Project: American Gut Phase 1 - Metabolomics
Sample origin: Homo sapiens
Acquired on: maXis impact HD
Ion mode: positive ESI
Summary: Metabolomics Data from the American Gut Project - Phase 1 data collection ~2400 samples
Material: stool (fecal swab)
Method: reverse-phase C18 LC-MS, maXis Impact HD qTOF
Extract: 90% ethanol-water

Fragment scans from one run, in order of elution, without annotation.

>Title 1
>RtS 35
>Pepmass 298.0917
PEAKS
298.092 : 1.000
296.152 : 0.108
296.055 : 0.071
295.194 : 0.048
289.039 : 0.064
283.054 : 0.064
274.966 : 0.073
262.089 : 0.069
257.242 : 0.050
252.042 : 0.076
250.931 : 0.060
248.039 : 0.043
239.047 : 0.055
232.042 : 0.062
229.943 : 0.055
226.068 : 0.135
217.137 : 0.066
217.076 : 0.053
212.855 : 0.055
208.053 : 0.060
205.121 : 0.055
180.877 : 0.069
173.048 : 0.057
157.988 : 0.066
156.080 : 0.050
142.090 : 0.082
136.087 : 0.053
135.000 : 0.050
134.067 : 0.066
130.068 : 0.055
122.071 : 0.073
102.058 : 0.055
97.087 : 0.062
84.078 : 0.078
83.010 : 0.096
END

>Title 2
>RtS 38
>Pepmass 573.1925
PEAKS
566.799 : 0.075
511.044 : 0.081
490.508 : 0.069
488.959 : 0.078
484.553 : 0.072
472.134 : 0.087
455.097 : 0.065
447.105 : 0.069
435.967 : 0.053
432.512 : 0.118
413.014 : 0.059
406.119 : 0.081
395.985 : 0.059
376.091 : 0.059
362.937 : 0.090
310.828 : 0.087
300.932 : 0.078
300.094 : 0.078
299.104 : 0.109
298.092 : 1.000
281.979 : 0.056
276.106 : 0.090
272.044 : 0.056
227.998 : 0.075
177.039 : 0.131
170.048 : 0.069
END

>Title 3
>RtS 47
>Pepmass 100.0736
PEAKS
100.206 : 0.051
100.074 : 1.000
99.917 : 0.071
98.978 : 0.125
END

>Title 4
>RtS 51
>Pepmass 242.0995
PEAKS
242.102 : 1.000
238.289 : 0.111
234.033 : 0.103
231.055 : 0.053
225.125 : 0.053
225.002 : 0.074
224.080 : 0.045
219.049 : 0.084
194.995 : 0.050
187.004 : 0.058
155.996 : 0.061
115.032 : 0.069
113.058 : 0.045
89.057 : 0.066
76.021 : 0.045
END

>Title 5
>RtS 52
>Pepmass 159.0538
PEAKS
146.959 : 0.075
144.033 : 0.180
142.085 : 0.221
141.956 : 0.050
141.053 : 0.053
140.947 : 0.050
136.041 : 0.255
135.945 : 0.078
135.025 : 0.080
134.871 : 0.102
131.083 : 0.069
128.952 : 0.047
128.935 : 0.066
128.006 : 0.125
125.934 : 0.050
125.000 : 0.277
116.976 : 0.241
114.970 : 0.136
114.028 : 0.044
113.027 : 0.047
112.020 : 0.058
106.990 : 0.319
101.063 : 0.053
100.074 : 1.000
97.964 : 0.078
97.006 : 0.102
78.999 : 0.100
END

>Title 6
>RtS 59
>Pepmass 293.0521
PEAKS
269.053 : 0.055
266.057 : 0.165
265.059 : 1.000
250.945 : 0.050
249.037 : 0.120
248.055 : 0.076
248.027 : 0.050
247.047 : 0.576
246.841 : 0.071
239.077 : 0.044
236.030 : 0.076
235.050 : 0.050
228.095 : 0.105
225.013 : 0.086
223.996 : 0.058
221.069 : 0.223
215.093 : 0.071
213.915 : 0.081
207.989 : 0.050
204.099 : 0.047
199.043 : 0.068
195.053 : 0.144
191.069 : 0.063
189.035 : 0.068
177.042 : 0.257
175.080 : 0.050
174.045 : 0.084
163.029 : 0.068
159.036 : 0.160
151.025 : 0.068
149.021 : 0.065
146.012 : 0.058
145.046 : 0.079
145.018 : 0.058
133.017 : 0.170
120.960 : 0.063
END

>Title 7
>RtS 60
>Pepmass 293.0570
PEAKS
268.967 : 0.054
268.011 : 0.078
266.061 : 0.180
265.057 : 1.000
249.060 : 0.069
248.049 : 0.135
247.050 : 0.698
244.045 : 0.066
244.009 : 0.072
241.995 : 0.060
234.990 : 0.105
231.163 : 0.063
229.944 : 0.072
222.061 : 0.084
221.117 : 0.063
221.070 : 0.171
221.038 : 0.084
217.061 : 0.072
214.902 : 0.063
207.987 : 0.063
207.058 : 0.063
204.106 : 0.054
203.057 : 0.198
189.037 : 0.063
178.996 : 0.057
177.045 : 0.266
173.977 : 0.078
171.033 : 0.054
163.027 : 0.174
162.079 : 0.069
159.031 : 0.147
151.035 : 0.060
147.047 : 0.072
116.989 : 0.072
115.007 : 0.159
114.106 : 0.063
END

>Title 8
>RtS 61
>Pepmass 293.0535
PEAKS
287.018 : 0.081
277.110 : 0.087
271.981 : 0.067
267.064 : 0.128
267.018 : 0.091
266.055 : 0.087
265.060 : 1.000
253.003 : 0.077
249.043 : 0.151
248.057 : 0.091
248.003 : 0.077
247.982 : 0.104
247.050 : 0.778
227.078 : 0.074
222.013 : 0.064
221.073 : 0.158
207.983 : 0.091
207.046 : 0.060
204.012 : 0.077
203.058 : 0.144
195.043 : 0.097
190.866 : 0.077
159.033 : 0.262
151.099 : 0.124
151.029 : 0.178
145.022 : 0.077
138.046 : 0.091
133.019 : 0.074
123.077 : 0.138
122.070 : 0.111
116.011 : 0.077
114.992 : 0.087
END

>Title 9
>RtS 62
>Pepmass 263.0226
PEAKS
261.138 : 0.869
259.046 : 0.443
244.945 : 0.410
239.080 : 0.394
238.877 : 0.311
237.013 : 0.541
232.078 : 0.279
219.069 : 0.311
206.026 : 0.426
205.015 : 1.000
199.100 : 0.590
196.062 : 0.344
193.013 : 0.541
179.004 : 0.492
177.990 : 0.426
176.928 : 0.459
174.034 : 0.361
157.015 : 0.688
150.965 : 0.344
137.136 : 0.443
134.914 : 0.344
132.956 : 0.361
117.974 : 0.574
END

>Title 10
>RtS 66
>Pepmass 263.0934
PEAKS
263.095 : 1.000
261.146 : 0.132
260.041 : 0.054
249.978 : 0.065
249.012 : 0.059
247.240 : 0.049
240.978 : 0.089
238.973 : 0.057
232.074 : 0.138
231.068 : 0.097
224.984 : 0.043
223.080 : 0.070
222.071 : 0.065
220.959 : 0.200
218.931 : 0.097
212.105 : 0.070
205.018 : 0.073
200.997 : 0.076
199.100 : 0.076
190.043 : 0.065
176.972 : 0.046
172.088 : 0.086
166.085 : 0.062
165.959 : 0.086
159.961 : 0.092
158.070 : 0.049
149.939 : 0.049
131.952 : 0.092
116.961 : 0.054
END

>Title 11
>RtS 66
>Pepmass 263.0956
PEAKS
263.097 : 1.000
261.141 : 0.137
254.997 : 0.070
245.093 : 0.089
240.982 : 0.092
240.943 : 0.089
238.978 : 0.363
231.066 : 0.080
225.028 : 0.083
224.993 : 0.073
222.068 : 0.064
220.968 : 0.191
217.019 : 0.089
213.949 : 0.127
212.105 : 0.083
199.094 : 0.076
197.994 : 0.076
196.981 : 0.057
194.985 : 0.083
191.052 : 0.146
191.000 : 0.073
178.965 : 0.083
172.012 : 0.070
167.093 : 0.070
158.964 : 0.054
149.986 : 0.061
134.057 : 0.070
95.082 : 0.057
END

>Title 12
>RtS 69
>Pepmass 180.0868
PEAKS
180.086 : 1.000
174.979 : 0.046
171.088 : 0.046
165.062 : 0.067
159.954 : 0.036
158.020 : 0.077
157.961 : 0.036
153.130 : 0.036
153.078 : 0.044
152.957 : 0.038
139.964 : 0.133
138.048 : 0.056
137.962 : 0.040
121.062 : 0.099
104.046 : 0.058
95.971 : 0.073
END

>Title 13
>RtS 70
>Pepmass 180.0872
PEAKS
180.088 : 1.000
165.062 : 0.176
164.054 : 0.034
157.974 : 0.038
155.977 : 0.096
152.090 : 0.046
139.968 : 0.110
138.960 : 0.046
138.052 : 0.036
137.068 : 0.064
136.048 : 0.052
135.120 : 0.044
123.094 : 0.090
113.964 : 0.038
111.968 : 0.096
109.069 : 0.058
106.049 : 0.066
101.005 : 0.038
98.984 : 0.042
95.972 : 0.046
93.072 : 0.074
END

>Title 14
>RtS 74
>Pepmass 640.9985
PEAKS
637.948 : 0.477
621.985 : 0.614
602.011 : 0.614
595.960 : 0.386
595.450 : 0.523
586.942 : 0.364
551.630 : 0.500
545.950 : 0.432
531.066 : 0.386
529.363 : 0.614
514.937 : 1.000
503.024 : 0.477
499.811 : 0.614
469.076 : 0.591
456.986 : 0.364
446.906 : 0.455
396.682 : 0.591
387.068 : 0.477
369.749 : 0.659
359.193 : 0.500
312.879 : 0.500
291.995 : 0.386
279.189 : 0.750
256.980 : 0.500
187.939 : 0.500
END

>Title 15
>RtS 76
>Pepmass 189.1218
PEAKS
189.123 : 1.000
167.980 : 0.080
166.979 : 0.090
166.064 : 0.083
163.030 : 0.083
159.966 : 0.039
151.998 : 0.041
144.979 : 0.102
143.116 : 0.567
143.056 : 0.039
130.955 : 0.068
126.116 : 0.068
121.967 : 0.144
111.086 : 0.090
105.964 : 0.075
84.041 : 0.044
END

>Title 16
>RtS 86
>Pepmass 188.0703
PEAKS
185.966 : 0.200
181.950 : 0.423
169.087 : 0.192
165.936 : 0.208
165.053 : 0.231
163.938 : 0.323
160.967 : 0.254
159.094 : 0.123
157.015 : 0.208
153.961 : 0.169
153.063 : 0.315
146.962 : 0.261
146.054 : 0.177
145.958 : 0.223
145.926 : 0.292
143.998 : 0.154
143.114 : 1.000
141.964 : 0.192
141.075 : 0.177
135.941 : 0.192
125.956 : 0.177
124.078 : 0.138
121.968 : 0.254
119.973 : 0.208
118.941 : 0.292
107.052 : 0.338
75.055 : 0.192
END

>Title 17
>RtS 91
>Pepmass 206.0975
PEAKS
206.098 : 0.034
190.080 : 0.023
189.072 : 0.156
188.069 : 1.000
186.963 : 0.031
178.133 : 0.023
171.059 : 0.027
170.061 : 0.067
167.030 : 0.020
163.936 : 0.038
160.074 : 0.046
159.088 : 0.057
150.972 : 0.021
149.129 : 0.032
146.060 : 0.352
144.082 : 0.117
143.070 : 0.034
142.063 : 0.034
140.955 : 0.024
132.078 : 0.043
126.010 : 0.028
118.071 : 0.068
END

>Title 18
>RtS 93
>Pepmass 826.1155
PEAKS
805.016 : 0.049
767.904 : 0.055
757.274 : 0.070
721.958 : 0.094
690.026 : 0.061
687.159 : 0.055
655.891 : 0.064
655.644 : 0.076
636.307 : 0.055
624.033 : 0.058
623.042 : 0.149
622.027 : 1.000
606.675 : 0.061
572.353 : 0.058
566.686 : 0.106
540.025 : 0.106
492.835 : 0.064
464.006 : 0.070
455.365 : 0.079
424.864 : 0.067
393.973 : 0.079
361.816 : 0.085
305.961 : 0.070
229.921 : 0.070
206.088 : 0.052
205.096 : 0.255
188.068 : 0.161
186.961 : 0.058
184.966 : 0.073
164.925 : 0.079
147.060 : 0.058
END

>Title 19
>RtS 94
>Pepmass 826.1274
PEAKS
790.000 : 0.061
758.823 : 0.066
747.016 : 0.046
724.974 : 0.064
713.962 : 0.051
709.898 : 0.041
699.828 : 0.051
699.562 : 0.054
689.937 : 0.051
684.993 : 0.049
677.975 : 0.056
663.003 : 0.043
624.045 : 0.043
623.031 : 0.146
622.031 : 1.000
565.130 : 0.059
558.008 : 0.046
539.999 : 0.128
525.580 : 0.041
503.793 : 0.051
478.960 : 0.041
476.997 : 0.046
471.857 : 0.051
398.963 : 0.046
393.965 : 0.056
389.962 : 0.056
373.889 : 0.056
269.934 : 0.054
265.953 : 0.051
248.908 : 0.056
206.096 : 0.041
205.098 : 0.217
189.877 : 0.043
188.072 : 0.128
180.096 : 0.054
125.029 : 0.059
END

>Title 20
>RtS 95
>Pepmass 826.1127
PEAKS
822.997 : 0.049
808.923 : 0.060
754.205 : 0.064
717.802 : 0.051
714.371 : 0.060
713.974 : 0.055
685.009 : 0.047
680.805 : 0.049
680.558 : 0.062
644.001 : 0.051
641.356 : 0.047
623.025 : 0.096
622.028 : 1.000
580.441 : 0.043
575.147 : 0.051
558.011 : 0.062
480.697 : 0.045
457.988 : 0.060
456.009 : 0.051
455.976 : 0.100
415.991 : 0.053
365.976 : 0.051
362.027 : 0.043
358.942 : 0.058
314.937 : 0.043
271.934 : 0.043
239.952 : 0.049
227.921 : 0.053
219.081 : 0.047
207.246 : 0.047
205.097 : 0.322
205.070 : 0.043
189.070 : 0.045
188.069 : 0.390
177.983 : 0.045
146.061 : 0.098
END

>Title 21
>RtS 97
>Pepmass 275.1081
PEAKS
275.109 : 1.000
257.177 : 0.047
246.909 : 0.064
245.017 : 0.067
231.084 : 0.133
228.891 : 0.047
210.944 : 0.044
209.962 : 0.084
158.924 : 0.047
157.097 : 0.054
152.984 : 0.084
131.997 : 0.069
117.993 : 0.059
86.095 : 0.054
END

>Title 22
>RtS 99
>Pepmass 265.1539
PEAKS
265.155 : 1.000
256.056 : 0.074
246.111 : 0.049
242.901 : 0.052
225.049 : 0.071
218.159 : 0.055
211.978 : 0.049
211.910 : 0.044
209.049 : 0.060
207.095 : 0.074
175.000 : 0.065
172.006 : 0.049
170.021 : 0.046
165.102 : 0.259
153.992 : 0.057
144.046 : 0.057
135.047 : 0.065
121.099 : 0.114
END

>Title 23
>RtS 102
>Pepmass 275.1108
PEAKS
275.110 : 1.000
259.119 : 0.040
253.044 : 0.041
251.027 : 0.038
250.085 : 0.038
246.906 : 0.040
241.090 : 0.063
239.934 : 0.052
238.875 : 0.034
233.009 : 0.041
231.932 : 0.058
229.992 : 0.045
212.878 : 0.052
198.072 : 0.034
196.933 : 0.036
184.946 : 0.065
166.087 : 0.045
END

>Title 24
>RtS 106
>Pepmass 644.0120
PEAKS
644.008 : 1.000
641.515 : 0.055
640.998 : 0.168
625.315 : 0.043
606.937 : 0.049
603.010 : 0.066
602.040 : 0.055
597.265 : 0.036
582.013 : 0.049
581.957 : 0.043
570.562 : 0.049
558.962 : 0.057
547.001 : 0.060
540.850 : 0.034
533.936 : 0.072
520.680 : 0.047
499.037 : 0.049
487.009 : 0.036
457.985 : 0.040
455.760 : 0.049
455.003 : 0.036
454.209 : 0.060
434.853 : 0.077
421.174 : 0.068
350.945 : 0.051
311.953 : 0.043
176.963 : 0.055
173.088 : 0.053
END

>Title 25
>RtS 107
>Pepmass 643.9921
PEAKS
641.012 : 1.000
637.993 : 0.299
602.827 : 0.184
602.040 : 0.598
543.096 : 0.310
527.325 : 0.391
518.086 : 0.402
493.829 : 0.241
478.541 : 0.345
470.085 : 0.230
452.997 : 0.253
414.155 : 0.218
388.966 : 0.195
386.225 : 0.402
380.797 : 0.299
364.937 : 0.287
355.197 : 0.207
352.934 : 0.195
349.964 : 0.299
336.075 : 0.184
335.061 : 0.276
307.982 : 0.402
286.786 : 0.368
273.027 : 0.448
243.031 : 0.207
209.904 : 0.322
162.087 : 0.414
126.090 : 0.345
END

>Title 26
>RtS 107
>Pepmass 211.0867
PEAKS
211.088 : 1.000
209.126 : 0.035
204.936 : 0.045
197.066 : 0.032
195.121 : 0.055
194.151 : 0.032
193.084 : 0.051
186.078 : 0.027
185.079 : 0.035
183.139 : 0.034
183.087 : 0.034
176.975 : 0.042
176.081 : 0.034
175.054 : 0.043
169.116 : 0.055
169.055 : 0.045
168.925 : 0.027
168.067 : 0.130
163.927 : 0.045
151.144 : 0.037
97.104 : 0.051
84.955 : 0.035
79.053 : 0.045
END

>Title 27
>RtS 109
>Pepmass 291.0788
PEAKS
291.079 : 0.407
289.178 : 0.130
289.125 : 0.037
289.087 : 1.000
275.985 : 0.044
254.145 : 0.028
247.085 : 0.069
244.043 : 0.054
231.081 : 0.081
223.059 : 0.037
221.072 : 0.034
218.926 : 0.058
218.085 : 0.055
213.065 : 0.026
207.052 : 0.063
205.038 : 0.037
203.055 : 0.076
202.009 : 0.037
179.042 : 0.029
177.044 : 0.035
131.005 : 0.032
115.008 : 0.070
END

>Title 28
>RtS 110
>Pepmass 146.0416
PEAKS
146.041 : 1.000
142.038 : 0.077
132.044 : 0.056
131.961 : 0.070
126.043 : 0.204
123.961 : 0.049
122.973 : 0.049
121.966 : 0.195
119.976 : 0.049
118.941 : 0.056
116.997 : 0.042
END

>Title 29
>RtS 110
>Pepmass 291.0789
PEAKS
289.178 : 0.068
289.088 : 1.000
282.909 : 0.022
249.943 : 0.021
235.082 : 0.024
233.074 : 0.046
231.085 : 0.042
223.079 : 0.022
221.067 : 0.076
195.057 : 0.028
191.065 : 0.022
163.029 : 0.022
161.900 : 0.024
END

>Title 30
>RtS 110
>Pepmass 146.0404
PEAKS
146.041 : 1.000
133.034 : 0.044
131.958 : 0.044
128.068 : 0.046
126.041 : 0.111
122.970 : 0.052
122.021 : 0.059
121.966 : 0.099
117.039 : 0.130
113.035 : 0.124
104.032 : 0.096
101.001 : 0.067
99.005 : 0.050
98.986 : 0.044
95.022 : 0.057
89.058 : 0.052
89.009 : 0.086
END

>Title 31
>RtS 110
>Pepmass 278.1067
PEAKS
276.114 : 1.000
276.060 : 0.051
275.893 : 0.055
275.115 : 0.109
259.118 : 0.077
255.965 : 0.053
255.833 : 0.045
254.944 : 0.060
236.941 : 0.070
217.087 : 0.043
213.069 : 0.075
210.990 : 0.041
205.905 : 0.045
205.095 : 0.055
203.939 : 0.053
193.071 : 0.092
189.074 : 0.058
163.073 : 0.053
162.042 : 0.055
145.015 : 0.043
140.996 : 0.060
136.059 : 0.128
135.064 : 0.047
130.968 : 0.043
123.023 : 0.104
END

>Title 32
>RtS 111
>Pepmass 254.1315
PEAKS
239.148 : 0.809
236.126 : 0.066
235.119 : 0.258
225.133 : 0.033
218.097 : 0.020
209.129 : 0.074
209.097 : 0.022
208.127 : 0.092
207.122 : 0.808
191.091 : 0.052
177.113 : 0.114
163.092 : 0.057
151.098 : 0.134
147.063 : 0.183
134.090 : 0.069
133.085 : 1.000
132.072 : 0.047
131.069 : 0.325
121.085 : 0.381
120.073 : 0.024
119.068 : 0.032
107.086 : 0.030
103.076 : 0.055
103.037 : 0.897
90.056 : 0.026
89.058 : 0.839
87.042 : 0.284
77.057 : 0.024
END

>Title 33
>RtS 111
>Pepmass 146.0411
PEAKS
146.045 : 1.000
135.943 : 0.099
134.036 : 0.107
133.032 : 0.172
132.981 : 0.115
131.958 : 0.095
126.164 : 0.122
126.043 : 0.508
124.027 : 0.088
123.968 : 0.134
121.966 : 0.214
121.025 : 0.118
117.040 : 0.160
113.150 : 0.088
113.035 : 0.073
112.982 : 0.092
105.036 : 0.088
74.955 : 0.214
END

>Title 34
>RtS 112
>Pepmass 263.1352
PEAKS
263.135 : 0.201
261.131 : 1.000
228.095 : 0.027
227.928 : 0.027
202.144 : 0.022
165.099 : 0.029
146.070 : 0.020
END

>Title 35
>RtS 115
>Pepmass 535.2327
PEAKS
515.195 : 0.027
491.997 : 0.024
421.085 : 0.033
408.092 : 0.031
398.992 : 0.033
370.160 : 0.028
368.166 : 0.023
351.927 : 0.022
305.064 : 0.036
300.058 : 0.029
299.085 : 0.044
299.014 : 0.028
298.093 : 0.139
297.905 : 0.023
297.092 : 1.000
297.046 : 0.022
281.096 : 0.022
261.136 : 0.161
257.107 : 0.022
220.056 : 0.029
203.089 : 0.024
172.948 : 0.021
143.051 : 0.037
125.059 : 0.032
END

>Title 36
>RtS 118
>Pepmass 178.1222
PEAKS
178.120 : 1.000
155.005 : 0.113
150.012 : 0.104
136.040 : 0.074
132.964 : 0.078
132.041 : 0.044
130.031 : 0.062
119.047 : 0.168
END

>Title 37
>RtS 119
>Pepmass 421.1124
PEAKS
421.116 : 1.000
419.172 : 0.085
419.088 : 0.112
418.107 : 0.071
404.121 : 0.061
401.109 : 0.139
401.032 : 0.054
388.326 : 0.119
385.093 : 0.115
377.998 : 0.061
376.210 : 0.092
376.007 : 0.071
375.220 : 0.058
357.184 : 0.058
355.216 : 0.054
339.245 : 0.108
332.952 : 0.159
324.039 : 0.075
314.355 : 0.088
313.974 : 0.122
305.864 : 0.092
299.157 : 0.085
298.798 : 0.064
298.102 : 0.078
287.055 : 0.071
281.940 : 0.078
255.231 : 0.068
254.074 : 0.081
246.000 : 0.081
245.134 : 0.081
239.012 : 0.064
211.085 : 0.132
184.019 : 0.098
177.039 : 0.068
173.060 : 0.068
84.080 : 0.095
END

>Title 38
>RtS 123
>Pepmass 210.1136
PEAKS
210.111 : 0.887
202.996 : 0.113
197.068 : 0.094
196.064 : 0.690
193.050 : 0.150
192.146 : 0.103
186.996 : 0.094
186.068 : 0.146
184.095 : 0.103
183.091 : 0.789
169.073 : 0.103
168.068 : 1.000
167.099 : 0.202
163.095 : 0.094
159.058 : 0.075
154.061 : 0.131
142.044 : 0.089
141.065 : 0.108
126.064 : 0.193
124.072 : 0.127
123.085 : 0.164
109.072 : 0.155
97.102 : 0.103
97.043 : 0.155
86.097 : 0.160
END

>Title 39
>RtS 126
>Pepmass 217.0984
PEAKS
217.100 : 1.000
200.090 : 0.076
194.942 : 0.073
183.898 : 0.084
182.024 : 0.060
176.924 : 0.042
175.058 : 0.071
171.087 : 0.073
163.151 : 0.073
159.026 : 0.047
148.968 : 0.094
145.083 : 0.134
144.079 : 0.869
143.069 : 0.058
140.999 : 0.079
134.942 : 0.142
132.991 : 0.068
119.946 : 0.055
112.109 : 0.052
93.061 : 0.094
END

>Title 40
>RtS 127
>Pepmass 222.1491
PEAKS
222.149 : 1.000
210.066 : 0.068
206.196 : 0.057
205.195 : 0.068
205.081 : 0.074
193.066 : 0.051
181.030 : 0.051
176.979 : 0.074
174.105 : 0.060
172.953 : 0.062
165.055 : 0.085
161.046 : 0.057
156.932 : 0.082
143.032 : 0.068
136.954 : 0.071
130.067 : 0.091
122.093 : 0.085
118.934 : 0.054
103.042 : 0.062
83.050 : 0.077
81.061 : 0.077
END
